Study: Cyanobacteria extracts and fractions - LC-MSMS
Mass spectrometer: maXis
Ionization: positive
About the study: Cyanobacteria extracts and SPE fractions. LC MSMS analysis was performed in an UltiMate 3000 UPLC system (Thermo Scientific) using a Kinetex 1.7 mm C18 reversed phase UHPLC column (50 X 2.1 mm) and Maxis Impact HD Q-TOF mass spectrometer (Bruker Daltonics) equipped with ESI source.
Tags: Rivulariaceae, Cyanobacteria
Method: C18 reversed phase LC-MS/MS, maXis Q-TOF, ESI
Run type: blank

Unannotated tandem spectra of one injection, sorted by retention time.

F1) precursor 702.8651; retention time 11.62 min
major: 158.9403, 226.9342, 362.9174
minor: 90.9435, 162.9731, 227.9366, 298.9567, 430.9067

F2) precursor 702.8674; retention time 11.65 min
major: 158.9398, 226.9330
minor: 90.9440, 160.9950, 281.0947, 294.9213, 298.9466, 355.0644, 356.0584, 362.9152, 430.9090, 659.0142

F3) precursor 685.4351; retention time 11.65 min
major: 685.4365
minor: 90.9445, 158.9388, 226.9348, 292.9559, 551.0007, 619.2231, 620.5312

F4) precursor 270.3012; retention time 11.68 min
major: 186.1998, 270.3009
minor: 128.1166, 226.2335, 227.2484, 268.2444

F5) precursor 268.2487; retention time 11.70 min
major: 83.0502, 100.0815, 132.9571, 186.1990, 226.2341
minor: 187.2058

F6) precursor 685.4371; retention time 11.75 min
major: 685.4366
minor: 90.9443, 203.0075, 226.9311, 348.9802, 619.5230, 620.5451

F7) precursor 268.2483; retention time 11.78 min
major: 186.1989, 226.2361, 227.2392
minor: 102.0998, 137.1025, 184.1874, 224.2252

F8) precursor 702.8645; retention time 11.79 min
major: 158.9415, 226.9332, 362.9188
minor: 90.9422, 159.9433, 227.9376, 294.9275, 430.9042, 468.1063, 633.1527

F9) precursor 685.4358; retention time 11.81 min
major: 685.4355
minor: 226.9370, 243.9205, 345.2413, 451.2037

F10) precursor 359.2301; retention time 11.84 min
major: 90.9425, 158.9407, 359.2305
minor: 156.9658, 222.9518, 357.1518

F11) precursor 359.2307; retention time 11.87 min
major: 90.9437, 359.2315
minor: 78.9412, 156.9665, 158.9399, 226.9302, 289.1237, 357.1943

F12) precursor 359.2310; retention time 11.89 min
major: 90.9424, 158.9394, 359.2300
minor: 156.9597, 222.9608, 226.9311, 357.2099

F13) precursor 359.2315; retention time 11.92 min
major: 90.9431, 158.9396, 359.2303
minor: 226.9316, 357.1925

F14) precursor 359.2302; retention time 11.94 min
major: 90.9425, 158.9395, 359.2300
minor: 156.9609, 222.9594, 224.0146, 226.9352, 316.1419, 357.1911

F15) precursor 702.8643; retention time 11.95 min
major: 158.9397, 226.9341, 362.9157
minor: 90.9438, 189.0326, 200.9385, 227.9385, 294.9253, 298.9641, 355.0626, 356.0624, 430.9114, 633.1435, 634.1946

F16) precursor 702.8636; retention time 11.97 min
major: 158.9399, 226.9329
minor: 90.9433, 148.9553, 223.0442, 227.9382, 294.9286, 355.0672, 357.0533, 362.9164, 430.9000, 543.1510, 633.1424

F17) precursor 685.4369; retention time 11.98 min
major: 158.9395, 226.9361, 685.4381
minor: 90.9444, 170.0073, 243.9272, 267.0346, 348.9677, 683.4548

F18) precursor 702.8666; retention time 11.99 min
major: 158.9394, 226.9333
minor: 90.9454, 135.9757, 159.9422, 227.9366, 284.9933, 294.9246, 296.9812, 355.0750, 362.9159, 371.0874, 429.0843, 430.9044, 655.1450

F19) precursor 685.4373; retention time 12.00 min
major: 226.9321, 685.4396
minor: 158.9374, 170.0145, 174.9897, 176.9909, 276.9297, 345.1208, 619.5261, 683.3916

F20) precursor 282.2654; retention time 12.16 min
major: 240.2518, 241.2548, 282.2657
minor: 69.0326, 81.0359, 95.0525, 97.0711, 154.1318, 156.1530, 159.0666, 226.1144, 238.2412

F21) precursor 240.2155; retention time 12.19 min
major: 198.2017
minor: 69.0330, 83.0539, 100.0790, 109.0713, 114.0995, 128.1163, 196.1867, 197.1820, 199.2037, 240.2154

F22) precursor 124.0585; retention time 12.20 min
major: 83.0263, 124.0585
minor: 64.8897, 80.0145, 82.0310, 107.0312, 108.0317, 109.0458, 120.0519, 121.0608, 122.0632

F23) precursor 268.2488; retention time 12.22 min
major: 186.2002, 226.2359
minor: 69.0329, 81.0329, 83.0488, 95.0536, 97.0691, 109.0707, 111.0852, 114.0986, 137.1046, 140.1192, 142.1330, 191.1558, 226.1260, 227.2395, 230.1270, 268.2502

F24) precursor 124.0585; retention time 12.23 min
major: 83.0262, 124.0588
minor: 65.9980, 79.0179, 94.0337, 95.0287, 107.0290, 121.0584

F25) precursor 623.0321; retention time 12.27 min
major: 393.9626, 455.9824, 475.9892, 477.9867, 540.0045, 558.0146, 623.0325
minor: 289.9290, 290.9137, 331.9432, 351.9494, 353.9459, 413.9699, 415.9674, 478.9841, 541.0072

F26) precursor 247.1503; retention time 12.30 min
major: 124.0586, 148.0609
minor: 78.8936, 92.9148, 107.0295, 116.9446, 118.9419, 125.0630, 135.9442, 143.9447, 145.9372, 147.0608, 165.0234, 165.0909, 189.0921, 194.8490, 212.8597, 230.8697

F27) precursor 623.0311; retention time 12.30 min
major: 455.9827, 477.9853, 540.0046, 558.0148, 623.0319
minor: 269.9223, 289.9309, 331.9434, 351.9513, 393.9641, 413.9706, 415.9677, 457.9789, 475.9896, 541.0074

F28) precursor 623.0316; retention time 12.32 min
major: 477.9851, 540.0034, 558.0150, 623.0314
minor: 289.9298, 291.9265, 331.9433, 351.9507, 353.9458, 393.9638, 413.9699, 415.9657, 455.9838, 457.9787, 475.9886, 541.0055

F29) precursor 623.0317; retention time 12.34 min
major: 393.9621, 455.9825, 475.9893, 477.9852, 540.0037, 558.0150, 623.0313
minor: 269.9222, 289.9288, 290.9117, 331.9423, 351.9510, 353.9452, 395.9597, 413.9716, 415.9641, 457.9806, 541.0051

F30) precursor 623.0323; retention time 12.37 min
major: 393.9626, 455.9821, 475.9891, 477.9863, 540.0035, 558.0156, 623.0319
minor: 125.9643, 269.9221, 289.9293, 290.9150, 331.9427, 333.9377, 351.9509, 413.9705, 415.9668, 457.9777, 541.0061
